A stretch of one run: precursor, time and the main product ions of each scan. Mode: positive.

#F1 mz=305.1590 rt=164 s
96.935 : 9.7
101.946 : 5.6
119.065 : 9.2
123.114 : 10.2
137.057 : 7.2
139.007 : 7.7
152.045 : 8.8
159.112 : 9.5
162.012 : 7.0
162.935 : 10.6
174.952 : 10.7
180.919 : 8.1
200.963 : 6.2
202.900 : 8.6
207.046 : 2.8
211.908 : 9.2
214.915 : 7.4
218.939 : 5.5
225.887 : 11.8
227.887 : 6.7
229.042 : 10.4
229.958 : 13.7
242.902 : 9.3
255.878 : 3.7
261.145 : 8.5
261.167 : 3.5
263.899 : 3.5
265.148 : 5.8
280.902 : 9.5
305.156 : 100.0

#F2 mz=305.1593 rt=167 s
98.972 : 7.5
132.960 : 9.1
133.095 : 8.9
134.943 : 10.3
142.013 : 6.4
150.073 : 8.1
163.020 : 7.8
168.940 : 4.8
170.087 : 5.2
182.893 : 7.8
209.036 : 10.0
211.150 : 7.2
212.918 : 6.0
218.916 : 5.9
236.906 : 7.9
244.994 : 6.2
247.875 : 7.0
256.140 : 8.4
274.907 : 8.4
278.951 : 6.8
299.062 : 7.6
305.157 : 100.0

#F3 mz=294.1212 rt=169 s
97.990 : 3.3
99.041 : 4.8
115.958 : 5.0
117.955 : 4.4
119.035 : 15.0
136.060 : 100.0
137.064 : 21.1
161.013 : 4.7
220.066 : 4.8
232.929 : 3.7
234.932 : 4.5
237.983 : 3.5
261.039 : 5.2

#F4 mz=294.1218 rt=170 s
106.901 : 10.7
115.962 : 15.2
117.958 : 14.6
118.954 : 16.2
119.039 : 10.7
125.952 : 16.8
135.971 : 20.4
136.062 : 100.0
137.066 : 20.1
140.918 : 18.4
142.975 : 14.2
145.012 : 15.9
152.947 : 16.5
158.931 : 18.1
159.012 : 15.5
159.074 : 17.2
163.024 : 14.9
170.966 : 17.5
179.003 : 13.6
182.110 : 5.5
186.963 : 16.8
202.864 : 18.1
214.921 : 13.6
254.915 : 19.7
256.853 : 19.7
272.947 : 10.4
292.038 : 13.3

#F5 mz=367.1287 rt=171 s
98.974 : 14.3
130.996 : 20.4
145.014 : 15.4
171.034 : 16.0
189.045 : 30.6
189.105 : 5.8
207.054 : 23.4
208.053 : 13.5
209.076 : 11.8
213.023 : 17.1
215.063 : 16.2
221.074 : 12.4
233.067 : 42.1
234.063 : 16.8
246.973 : 10.5
251.075 : 27.3
252.075 : 12.7
253.845 : 6.6
259.092 : 10.2
260.936 : 11.6
264.938 : 11.3
277.093 : 100.0
281.900 : 10.7
295.110 : 12.7
321.116 : 10.5
321.217 : 13.2
322.127 : 10.5
323.919 : 10.7
330.876 : 8.5
339.230 : 14.3
341.237 : 9.9
347.165 : 15.1
359.829 : 16.0
362.935 : 6.6
364.846 : 13.2
365.192 : 13.0

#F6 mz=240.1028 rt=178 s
58.928 : 7.3
103.054 : 13.0
103.985 : 8.7
104.050 : 8.5
109.098 : 9.2
116.052 : 8.7
116.928 : 9.8
130.072 : 9.6
133.976 : 13.4
134.060 : 17.5
134.917 : 10.4
135.040 : 22.8
138.065 : 10.7
144.040 : 6.2
149.058 : 9.2
153.911 : 8.7
158.007 : 10.4
158.886 : 9.2
162.051 : 10.2
169.079 : 7.9
172.917 : 8.1
176.056 : 7.0
180.053 : 8.1
182.897 : 9.4
193.088 : 11.1
194.091 : 8.5
195.085 : 8.7
208.075 : 12.4
222.083 : 9.2
223.071 : 20.3
224.099 : 10.4
224.164 : 11.5
225.076 : 26.0
226.078 : 23.9
238.087 : 8.3
240.100 : 100.0

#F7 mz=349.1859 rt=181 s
103.947 : 8.6
123.970 : 16.2
129.062 : 17.5
159.002 : 14.4
191.808 : 6.8
192.948 : 5.0
193.111 : 7.6
212.938 : 11.3
214.125 : 11.3
216.933 : 12.8
220.039 : 17.0
221.115 : 10.5
232.935 : 12.3
235.084 : 14.4
239.087 : 7.6
257.984 : 5.8
261.058 : 15.2
262.962 : 12.3
270.922 : 13.4
270.948 : 8.4
271.056 : 13.6
272.924 : 12.8
282.907 : 10.2
305.922 : 10.7
335.063 : 16.7
342.798 : 11.5
347.160 : 11.3
349.184 : 100.0

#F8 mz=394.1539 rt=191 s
107.962 : 12.9
109.100 : 10.1
121.065 : 100.0
121.121 : 11.0
122.068 : 15.1
125.020 : 12.6
130.066 : 12.1
137.069 : 13.1
162.087 : 16.2
167.059 : 12.9
171.070 : 15.1
186.087 : 14.8
197.044 : 16.7
200.899 : 8.2
221.106 : 10.7
232.170 : 22.7
234.112 : 16.2
234.926 : 14.2
240.930 : 11.5
252.961 : 18.1
258.915 : 11.2
268.898 : 17.5
269.084 : 12.6
272.954 : 11.8
274.947 : 9.0
276.920 : 14.2
295.900 : 16.4
300.854 : 9.0
303.192 : 12.6
307.973 : 12.9
313.879 : 15.9
314.870 : 16.4
330.908 : 9.3
333.128 : 14.0
337.227 : 11.2
347.208 : 11.5

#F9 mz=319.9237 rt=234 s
101.956 : 13.1
118.053 : 14.8
145.105 : 16.6
149.076 : 14.0
150.125 : 16.0
157.040 : 16.9
160.085 : 37.2
161.038 : 14.2
161.083 : 15.4
163.022 : 13.7
163.070 : 18.3
175.070 : 19.5
194.085 : 16.9
204.950 : 15.7
210.983 : 18.6
218.889 : 15.1
221.982 : 18.9
223.981 : 64.2
225.979 : 26.2
227.920 : 19.5
237.999 : 25.6
239.001 : 48.5
239.995 : 41.3
240.051 : 13.1
241.000 : 100.0
242.002 : 14.2
260.239 : 16.6
280.886 : 14.2
288.897 : 13.1
302.900 : 56.4
303.141 : 14.8
303.910 : 25.0
304.898 : 92.2
304.959 : 14.2
306.894 : 67.7
317.921 : 63.4

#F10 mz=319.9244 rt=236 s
123.046 : 3.2
134.061 : 3.3
140.916 : 4.5
143.057 : 3.3
143.881 : 4.5
150.076 : 3.3
158.065 : 3.4
160.084 : 71.5
160.176 : 4.2
161.088 : 11.8
161.105 : 3.6
180.936 : 3.7
184.952 : 3.4
196.981 : 6.2
210.982 : 3.8
212.984 : 3.7
223.983 : 7.8
224.984 : 6.3
225.981 : 4.2
236.071 : 3.3
237.997 : 25.2
239.004 : 78.2
239.996 : 24.4
241.002 : 88.3
241.054 : 3.6
242.005 : 8.9
251.873 : 3.2
255.971 : 3.3
274.073 : 3.5
302.897 : 6.2
304.896 : 27.0
306.896 : 10.8
307.903 : 3.5
315.924 : 3.5
317.923 : 33.4
319.921 : 100.0

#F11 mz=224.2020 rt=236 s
97.065 : 3.8
101.949 : 12.7
107.087 : 4.0
113.961 : 3.8
123.107 : 4.8
126.024 : 3.6
129.993 : 4.8
155.997 : 3.6
161.129 : 3.7
162.994 : 3.5
177.011 : 5.6
184.163 : 3.7
187.162 : 3.9
189.015 : 4.3
197.170 : 3.9
201.190 : 9.8
207.193 : 4.3
208.206 : 6.9
209.206 : 3.9
210.184 : 13.1
215.194 : 10.7
222.182 : 11.8
224.199 : 100.0

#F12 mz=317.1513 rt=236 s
100.990 : 4.7
103.044 : 4.9
114.934 : 6.0
126.044 : 6.6
126.089 : 4.9
149.074 : 5.8
160.085 : 72.2
161.087 : 9.9
167.028 : 4.8
170.961 : 5.3
174.129 : 5.0
176.068 : 4.9
185.085 : 5.8
187.993 : 5.7
197.853 : 6.0
206.898 : 5.7
207.035 : 4.8
210.984 : 23.1
213.034 : 5.8
222.985 : 5.2
223.981 : 16.1
224.984 : 4.8
225.973 : 5.1
237.995 : 37.8
239.005 : 100.0
239.997 : 17.6
241.001 : 54.5
242.013 : 4.8
249.888 : 7.0
251.088 : 5.1
255.805 : 5.5
260.063 : 5.3
262.898 : 8.1
276.896 : 5.8
302.902 : 23.4
304.899 : 23.4

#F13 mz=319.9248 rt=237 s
105.002 : 5.9
116.991 : 6.1
132.073 : 6.2
142.117 : 5.4
159.926 : 5.6
160.086 : 51.0
161.084 : 11.3
186.947 : 6.2
197.978 : 5.4
209.976 : 10.6
210.987 : 6.7
211.104 : 6.2
211.972 : 5.4
212.982 : 14.1
213.985 : 6.4
223.979 : 16.5
225.976 : 18.8
229.938 : 6.0
237.005 : 7.2
237.997 : 24.5
239.004 : 67.5
239.996 : 12.6
241.002 : 61.3
242.004 : 11.2
251.911 : 6.5
254.937 : 5.3
254.962 : 7.7
276.894 : 5.4
296.915 : 6.1
302.900 : 20.1
303.896 : 6.1
304.895 : 33.6
305.901 : 13.3
306.890 : 9.8
317.923 : 27.2
319.922 : 100.0

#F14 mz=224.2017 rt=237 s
96.951 : 51.3
97.988 : 24.7
98.956 : 31.0
99.970 : 26.0
101.950 : 100.0
110.975 : 29.1
112.112 : 27.9
119.961 : 30.4
120.990 : 82.9
137.015 : 33.6
139.000 : 28.5
140.954 : 32.3
141.953 : 31.0
143.959 : 91.2
145.007 : 33.6
154.035 : 36.1
154.139 : 38.6
159.120 : 32.9
169.924 : 32.9
177.019 : 28.5
178.152 : 31.7
183.156 : 38.0
196.171 : 29.1
199.988 : 35.5
206.197 : 19.6
208.168 : 35.5
208.202 : 31.7
209.226 : 31.0
210.183 : 29.7
210.942 : 25.3
215.193 : 89.9
222.186 : 77.9

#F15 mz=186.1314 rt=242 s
100.955 : 12.0
101.952 : 15.7
101.972 : 12.8
114.955 : 12.0
115.054 : 100.0
116.973 : 15.7
119.084 : 11.2
126.966 : 8.8
127.073 : 14.7
127.891 : 14.1
139.042 : 12.0
140.049 : 14.9
142.065 : 26.4
144.993 : 14.9
147.010 : 14.4
170.059 : 10.9
170.098 : 9.3
175.906 : 11.7

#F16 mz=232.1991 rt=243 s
98.102 : 15.6
99.986 : 10.7
107.048 : 11.1
108.086 : 8.9
129.973 : 10.5
132.002 : 8.0
134.128 : 10.5
137.099 : 11.3
138.129 : 13.0
147.133 : 12.1
149.010 : 15.2
151.041 : 7.8
152.945 : 10.1
154.999 : 14.4
162.913 : 9.7
168.149 : 10.5
178.960 : 7.6
180.181 : 11.9
180.914 : 11.9
185.049 : 13.0
186.104 : 10.9
191.059 : 11.7
193.939 : 10.9
194.183 : 9.5
195.176 : 11.5
206.180 : 7.6
208.200 : 24.9
209.194 : 100.0
209.761 : 7.4
210.184 : 20.0
217.202 : 9.9
219.016 : 7.0
220.905 : 7.8
223.190 : 56.1
224.193 : 11.5
224.224 : 8.6

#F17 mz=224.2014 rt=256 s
101.950 : 4.1
104.024 : 4.1
107.083 : 3.9
119.115 : 4.6
119.956 : 3.9
123.112 : 3.4
126.963 : 6.0
135.120 : 3.4
139.139 : 4.2
140.157 : 3.7
141.954 : 4.4
143.995 : 3.7
146.931 : 3.9
152.952 : 3.4
154.141 : 4.1
159.967 : 4.0
166.154 : 5.8
174.085 : 4.1
175.152 : 3.6
179.990 : 3.5
184.962 : 3.9
187.159 : 3.7
189.163 : 3.4
201.188 : 3.6
203.179 : 4.1
206.226 : 4.4
208.208 : 11.4
209.203 : 3.7
210.190 : 6.3
211.189 : 8.0
215.193 : 10.8
222.218 : 3.6
224.199 : 100.0

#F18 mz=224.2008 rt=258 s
96.904 : 12.0
101.949 : 45.9
102.981 : 18.2
105.031 : 18.8
106.033 : 19.9
117.984 : 20.9
119.965 : 21.9
120.994 : 15.8
121.097 : 18.8
124.110 : 12.0
129.004 : 16.4
134.938 : 17.5
135.939 : 16.1
136.934 : 14.4
140.958 : 16.8
147.117 : 17.8
152.962 : 19.9
153.019 : 19.9
160.980 : 17.5
165.161 : 23.3
169.927 : 16.1
174.942 : 17.5
176.974 : 14.4
178.992 : 13.7
180.168 : 20.9
192.189 : 21.6
208.198 : 15.1
209.209 : 20.9
211.186 : 20.5
217.972 : 22.9
219.049 : 18.8
222.183 : 13.4
224.200 : 100.0

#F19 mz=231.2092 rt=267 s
97.068 : 9.9
97.988 : 18.2
107.085 : 20.1
114.913 : 16.4
132.126 : 19.1
132.957 : 12.3
148.993 : 13.9
151.109 : 18.5
152.945 : 15.7
156.953 : 21.9
158.926 : 14.5
160.070 : 18.8
160.917 : 19.1
170.953 : 18.2
174.037 : 4.9
176.979 : 18.8
178.944 : 12.3
180.173 : 12.7
186.107 : 13.9
194.047 : 12.7
196.891 : 13.6
210.182 : 16.7
210.945 : 12.7
215.090 : 19.4
222.195 : 20.4
222.241 : 17.3
223.203 : 7.1
224.207 : 17.6
228.967 : 17.0
229.180 : 13.3
231.207 : 100.0

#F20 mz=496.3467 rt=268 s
107.964 : 11.0
139.075 : 22.3
149.057 : 13.8
155.104 : 12.1
184.122 : 15.5
211.110 : 14.4
231.141 : 16.4
245.107 : 15.8
249.910 : 8.8
253.154 : 11.9
283.175 : 14.7
286.096 : 13.0
286.999 : 18.1
288.931 : 9.6
290.143 : 10.2
291.199 : 12.4
292.147 : 13.3
312.865 : 16.7
318.935 : 11.6
336.924 : 11.3
343.879 : 9.9
347.145 : 12.7
347.216 : 13.3
354.908 : 13.8
357.199 : 12.4
360.049 : 11.3
362.413 : 19.8
364.921 : 16.1
375.120 : 6.2
457.224 : 9.6
457.347 : 19.8
459.269 : 11.3
471.207 : 13.8
475.051 : 8.5
478.349 : 15.3
496.341 : 100.0

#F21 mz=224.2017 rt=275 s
91.055 : 9.4
101.951 : 20.2
103.943 : 14.8
127.040 : 14.6
137.965 : 12.9
138.963 : 12.2
142.977 : 11.6
145.117 : 13.3
149.064 : 9.0
150.127 : 9.0
152.102 : 14.0
152.987 : 14.8
155.970 : 12.4
160.925 : 9.2
161.043 : 10.7
167.010 : 12.0
170.097 : 9.0
173.064 : 10.9
176.985 : 10.1
177.080 : 9.4
182.901 : 9.9
194.097 : 11.2
194.186 : 10.7
194.951 : 9.2
195.987 : 10.7
201.184 : 11.2
206.163 : 9.4
207.092 : 15.7
208.162 : 10.7
208.234 : 10.9
209.184 : 13.1
210.193 : 10.3
221.050 : 12.9
222.176 : 9.4
224.201 : 100.0

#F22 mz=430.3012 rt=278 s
107.964 : 43.0
112.109 : 58.8
113.115 : 49.1
124.118 : 48.2
143.084 : 52.6
161.992 : 46.5
169.019 : 40.4
173.124 : 48.2
175.020 : 39.5
175.133 : 47.4
177.942 : 52.6
191.921 : 60.6
192.139 : 42.1
192.174 : 45.6
193.086 : 53.5
214.116 : 45.6
216.177 : 39.5
229.084 : 55.3
231.900 : 43.9
232.203 : 45.6
232.929 : 50.9
237.152 : 43.0
238.883 : 37.7
261.071 : 42.1
263.059 : 41.2
267.965 : 49.1
272.914 : 41.2
273.236 : 41.2
285.141 : 60.6
293.175 : 38.6
326.274 : 56.2
327.310 : 59.7
340.098 : 41.2
359.195 : 45.6
370.277 : 100.0
373.225 : 43.9

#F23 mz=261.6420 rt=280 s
108.092 : 64.9
113.991 : 64.9
139.042 : 78.4
144.095 : 100.0
159.112 : 67.6
172.071 : 97.3
175.097 : 91.9
178.960 : 64.9
181.099 : 81.1
197.094 : 70.3
204.089 : 91.9
204.121 : 85.2
207.064 : 82.4
216.101 : 68.9
217.951 : 81.1
222.039 : 64.9
222.131 : 74.3
231.140 : 78.4
232.112 : 73.0
235.048 : 66.2
244.172 : 77.0
246.217 : 81.1
255.083 : 66.2

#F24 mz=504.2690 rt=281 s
102.028 : 3.8
109.062 : 6.0
153.053 : 3.7
161.131 : 5.9
191.072 : 4.4
192.130 : 4.2
199.145 : 4.7
208.165 : 6.0
249.107 : 5.7
258.102 : 5.4
273.078 : 4.0
293.096 : 3.5
312.188 : 5.7
321.091 : 5.2
344.144 : 5.1
353.215 : 5.5
377.269 : 3.6
390.342 : 4.9
407.200 : 5.1
412.276 : 4.1
419.191 : 3.7
424.242 : 4.2
430.785 : 4.3
453.278 : 4.2
460.266 : 4.4
462.284 : 4.6
468.255 : 5.8
471.755 : 4.5
472.940 : 5.1
474.256 : 5.5
484.268 : 5.6
486.250 : 14.6
487.254 : 3.7
489.294 : 3.9
489.512 : 4.4
504.263 : 100.0

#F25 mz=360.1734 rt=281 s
113.959 : 11.9
129.064 : 8.2
131.087 : 10.3
136.928 : 8.8
136.948 : 10.5
141.068 : 9.0
147.126 : 11.9
151.146 : 12.1
154.934 : 11.3
157.145 : 8.8
159.117 : 8.4
175.141 : 11.3
187.085 : 9.2
191.119 : 11.5
195.956 : 10.0
196.896 : 14.2
203.139 : 12.1
233.066 : 7.7
241.153 : 8.8
244.963 : 9.6
247.082 : 10.7
249.111 : 9.0
258.079 : 8.2
259.087 : 100.0
260.083 : 10.3
261.084 : 8.6
270.182 : 11.5
271.089 : 9.6
273.111 : 10.5
274.861 : 8.4
275.115 : 10.9
276.089 : 10.7
276.115 : 11.3
277.109 : 10.3
281.105 : 10.0
287.960 : 11.1

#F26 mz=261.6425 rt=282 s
91.054 : 69.5
101.947 : 76.8
109.102 : 80.5
121.099 : 59.7
123.105 : 53.7
127.006 : 52.4
145.100 : 61.0
149.010 : 75.6
150.010 : 75.6
150.068 : 74.4
151.964 : 53.7
159.114 : 76.8
162.004 : 81.7
171.051 : 70.7
171.137 : 51.2
182.077 : 70.7
186.090 : 58.5
189.094 : 58.5
190.926 : 74.4
193.088 : 100.0
197.083 : 68.3
204.110 : 63.4
214.165 : 58.5
215.986 : 62.2
217.111 : 75.6
222.137 : 68.3
231.134 : 51.2
244.125 : 72.0
257.038 : 61.0

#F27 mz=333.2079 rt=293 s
91.053 : 11.8
105.072 : 14.5
106.004 : 11.1
115.040 : 24.6
125.096 : 11.8
129.071 : 13.5
135.112 : 12.8
136.996 : 10.4
145.100 : 9.5
149.055 : 11.8
149.093 : 11.6
155.083 : 15.2
163.074 : 22.0
165.084 : 13.5
166.075 : 10.4
169.069 : 10.2
170.064 : 11.8
186.916 : 10.4
190.103 : 10.9
192.006 : 11.1
196.101 : 10.4
197.097 : 12.1
208.165 : 12.1
213.118 : 10.9
223.093 : 100.0
224.099 : 11.4
225.098 : 12.8
231.143 : 10.7
237.109 : 10.4
272.122 : 12.8
273.190 : 28.4
275.141 : 10.0
281.125 : 11.8
313.882 : 10.4
316.275 : 12.8
318.269 : 13.5

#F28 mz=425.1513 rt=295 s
151.065 : 6.5
167.025 : 9.4
170.056 : 6.2
177.909 : 10.0
186.921 : 7.3
194.041 : 6.8
201.079 : 7.4
201.935 : 7.4
202.084 : 5.8
205.908 : 8.4
220.932 : 5.5
223.172 : 6.0
224.066 : 100.0
225.072 : 11.0
225.150 : 6.7
232.133 : 4.9
235.997 : 5.5
242.072 : 8.4
245.134 : 9.7
249.097 : 7.8
258.037 : 5.1
259.042 : 5.1
260.974 : 7.8
274.138 : 8.6
278.860 : 5.2
288.061 : 7.0
290.152 : 5.7
295.167 : 11.9
304.038 : 8.6
315.155 : 9.9
316.085 : 6.4
317.194 : 6.7
343.224 : 6.4
343.394 : 11.2
375.172 : 7.6
423.213 : 8.9

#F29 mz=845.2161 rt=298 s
158.961 : 7.1
226.965 : 4.9
350.847 : 9.2
404.966 : 4.0
411.113 : 5.6
418.881 : 3.1
430.227 : 3.1
431.090 : 6.7
434.097 : 100.0
435.105 : 27.7
435.243 : 5.2
436.108 : 13.0
437.111 : 3.6
437.411 : 6.1
484.943 : 5.5
533.169 : 3.9
537.280 : 4.8
543.883 : 4.2
644.026 : 4.5
645.568 : 4.5
652.778 : 3.8
702.447 : 4.2
703.808 : 4.5
719.454 : 3.6
725.965 : 3.8
819.507 : 5.3

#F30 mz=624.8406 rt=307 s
107.966 : 15.6
155.088 : 13.0
288.920 : 16.8
342.237 : 15.6
353.914 : 13.6
355.984 : 15.9
361.866 : 15.3
367.247 : 15.9
370.113 : 11.8
372.221 : 15.3
382.186 : 11.8
400.205 : 16.5
405.218 : 15.9
418.884 : 13.9
437.202 : 13.6
468.530 : 13.9
473.774 : 15.6
474.216 : 12.1
478.268 : 11.8
486.864 : 12.4
495.254 : 14.7
496.260 : 100.0
496.333 : 14.7
497.274 : 41.3
511.311 : 15.0
512.270 : 11.6
514.760 : 11.6
523.247 : 12.7
523.279 : 13.9
525.284 : 15.6
537.280 : 14.2
560.235 : 17.3
560.301 : 14.2
566.262 : 16.5
576.284 : 11.8
623.022 : 14.2

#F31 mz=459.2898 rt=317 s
103.052 : 14.7
114.127 : 100.0
115.135 : 14.4
123.043 : 14.7
131.048 : 54.2
139.010 : 20.5
139.111 : 15.7
142.939 : 14.7
144.084 : 15.4
160.115 : 17.0
170.122 : 24.0
171.125 : 19.2
194.941 : 16.3
212.947 : 14.1
220.923 : 17.6
253.918 : 22.1
258.152 : 15.7
265.029 : 16.0
267.087 : 17.0
269.133 : 18.3
271.135 : 17.0
275.208 : 17.9
280.959 : 17.0
300.155 : 53.5
302.202 : 16.3
303.217 : 16.3
304.119 : 17.3
306.902 : 20.8
311.093 : 13.8
331.188 : 14.1
347.156 : 15.4
349.054 : 20.5
371.179 : 14.4
372.883 : 18.6
373.199 : 17.9
457.262 : 17.9

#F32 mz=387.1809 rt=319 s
105.033 : 13.1
110.094 : 12.8
122.036 : 17.1
124.083 : 15.7
136.917 : 19.1
146.078 : 17.4
174.996 : 18.8
179.960 : 12.8
193.091 : 13.1
197.036 : 14.0
212.848 : 18.8
217.114 : 16.8
223.093 : 25.1
227.025 : 17.4
233.076 : 23.4
236.065 : 15.7
242.939 : 16.8
243.096 : 13.7
263.086 : 14.5
273.144 : 16.5
275.128 : 15.4
291.184 : 13.4
295.131 : 14.0
297.154 : 12.8
298.123 : 19.9
306.880 : 16.8
341.138 : 13.4
342.197 : 12.8
343.188 : 13.1
347.185 : 14.2
355.152 : 41.9
369.167 : 72.4
370.167 : 31.6
371.167 : 21.4
385.196 : 14.8
387.179 : 100.0

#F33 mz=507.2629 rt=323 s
134.061 : 11.0
167.069 : 10.8
174.100 : 11.2
185.041 : 15.6
192.953 : 12.2
259.075 : 10.1
275.082 : 8.0
289.174 : 9.5
295.353 : 8.4
303.244 : 10.5
307.899 : 8.2
319.229 : 7.6
327.201 : 7.8
339.075 : 6.8
349.202 : 7.6
359.210 : 7.0
369.987 : 13.3
371.148 : 10.8
375.227 : 7.4
389.081 : 8.6
392.220 : 9.9
439.107 : 10.1
448.233 : 8.2
449.274 : 11.8
449.312 : 7.8
463.238 : 7.0
468.910 : 9.1
473.300 : 7.2
474.319 : 11.8
475.271 : 11.2
475.323 : 8.0
489.265 : 8.9
492.382 : 14.3
505.340 : 8.6
505.653 : 8.6
507.255 : 100.0

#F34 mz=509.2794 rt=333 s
107.970 : 7.3
122.922 : 5.4
126.133 : 4.7
164.923 : 5.4
170.119 : 4.9
172.954 : 8.9
181.083 : 7.3
191.141 : 5.6
194.113 : 5.2
202.972 : 7.1
217.050 : 4.8
234.115 : 5.6
235.213 : 6.2
236.913 : 7.2
253.110 : 4.2
264.896 : 9.2
277.179 : 8.9
294.062 : 7.6
309.126 : 5.2
309.157 : 6.9
310.938 : 8.9
339.192 : 8.6
341.149 : 10.9
347.211 : 6.6
375.227 : 5.6
376.373 : 5.6
390.956 : 7.8
394.909 : 4.8
402.204 : 4.4
429.254 : 6.8
448.104 : 5.6
453.274 : 7.2
491.094 : 6.1
507.269 : 8.2
507.365 : 6.5
509.273 : 100.0

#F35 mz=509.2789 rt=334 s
98.063 : 10.3
185.044 : 6.5
226.954 : 7.6
229.070 : 7.1
241.082 : 10.9
250.940 : 5.6
251.157 : 7.5
260.076 : 6.6
262.927 : 6.8
269.167 : 7.5
275.192 : 10.6
281.163 : 6.0
293.111 : 7.5
297.169 : 7.5
303.051 : 10.9
306.853 : 8.9
308.225 : 7.0
309.155 : 8.1
311.097 : 11.3
331.192 : 5.8
339.021 : 9.6
344.843 : 8.4
381.196 : 7.1
401.482 : 10.6
410.122 : 6.5
435.242 : 9.9
447.001 : 10.1
447.186 : 7.0
449.288 : 7.5
451.248 : 8.1
466.188 : 6.6
475.229 : 5.5
480.162 : 6.1
493.498 : 6.8
507.321 : 5.8
509.271 : 100.0

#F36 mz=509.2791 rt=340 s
140.164 : 87.3
145.101 : 73.0
152.038 : 84.1
171.041 : 66.7
193.083 : 84.1
200.932 : 90.5
216.921 : 60.3
220.923 : 80.9
255.086 : 100.0
266.931 : 61.9
288.187 : 66.7
289.113 : 85.7
298.886 : 82.6
315.012 : 69.9
332.903 : 68.2
347.115 : 87.3
350.717 : 88.9
365.016 : 63.5
370.864 : 60.3
375.208 : 76.2
383.207 : 63.5
387.179 : 66.7
393.198 : 60.3
402.156 : 58.7
414.267 : 66.7
418.120 : 57.2
437.182 : 66.7
438.193 : 74.6
439.185 : 65.1
440.192 : 66.7
448.119 : 76.2
482.094 : 63.5
485.119 : 76.2
491.306 : 80.9
507.270 : 60.3
507.302 : 95.3

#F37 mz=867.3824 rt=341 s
437.192 : 6.0
438.200 : 8.1
439.190 : 5.3
453.168 : 100.0
454.168 : 27.8
455.166 : 19.7
456.167 : 6.9
592.140 : 3.2
677.300 : 3.1
805.242 : 3.1

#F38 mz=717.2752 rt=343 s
107.966 : 8.2
110.071 : 8.3
123.081 : 6.9
136.057 : 6.7
154.124 : 6.1
200.954 : 6.4
233.145 : 6.6
243.946 : 5.6
304.904 : 6.0
328.221 : 6.7
372.903 : 5.8
381.278 : 7.1
382.258 : 5.7
400.191 : 7.3
410.246 : 5.8
418.870 : 7.0
421.350 : 6.1
424.907 : 6.0
437.196 : 100.0
438.197 : 22.8
439.197 : 12.7
441.112 : 5.8
445.209 : 6.5
471.358 : 7.1
478.797 : 6.7
492.326 : 5.8
497.893 : 6.2
511.786 : 6.1
514.283 : 6.0
515.281 : 7.1
515.946 : 5.7
558.303 : 6.6
591.430 : 6.0
604.389 : 6.4
616.342 : 6.2
688.455 : 10.5

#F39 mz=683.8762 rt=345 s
185.098 : 15.1
202.116 : 20.1
257.121 : 16.6
266.206 : 21.6
279.170 : 14.0
299.172 : 13.7
305.171 : 21.2
337.176 : 16.2
345.008 : 19.1
353.223 : 14.7
365.233 : 14.7
391.235 : 19.1
427.227 : 15.8
438.232 : 15.8
440.288 : 14.0
441.324 : 14.7
451.287 : 21.2
460.882 : 14.7
462.948 : 15.1
471.361 : 18.3
479.245 : 15.1
484.256 : 28.1
521.811 : 16.9
533.896 : 18.0
534.264 : 20.1
546.280 : 15.8
548.293 : 15.5
548.825 : 15.5
608.785 : 18.3
630.123 : 14.4
637.344 : 14.0
643.335 : 100.0
644.337 : 53.2
645.338 : 18.3
661.821 : 14.7
681.508 : 15.8

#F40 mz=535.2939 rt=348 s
107.966 : 4.4
116.053 : 5.0
167.028 : 5.4
168.056 : 5.9
213.031 : 4.9
219.011 : 4.7
220.932 : 4.3
223.010 : 4.3
235.100 : 5.3
243.939 : 4.8
244.088 : 5.3
262.917 : 5.3
265.061 : 4.6
267.158 : 6.8
271.129 : 6.0
276.136 : 4.3
279.067 : 5.0
280.125 : 4.4
287.063 : 4.9
287.090 : 6.1
293.206 : 5.3
305.129 : 4.6
311.142 : 4.3
314.906 : 4.3
331.988 : 5.9
338.705 : 5.6
428.895 : 5.7
467.271 : 4.6
467.567 : 5.7
471.353 : 5.1
495.262 : 4.6
497.325 : 4.3
515.341 : 5.3
516.339 : 9.1
533.343 : 17.3
535.287 : 100.0

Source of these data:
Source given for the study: Scleractinia
Mass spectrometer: maXis
Preparation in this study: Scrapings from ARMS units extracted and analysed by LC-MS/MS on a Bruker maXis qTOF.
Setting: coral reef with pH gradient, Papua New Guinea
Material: ARMS unit scrapings
Method: maXis qTOF LC-MS
Dataset: Papua New Guinea pH gradient ARMS
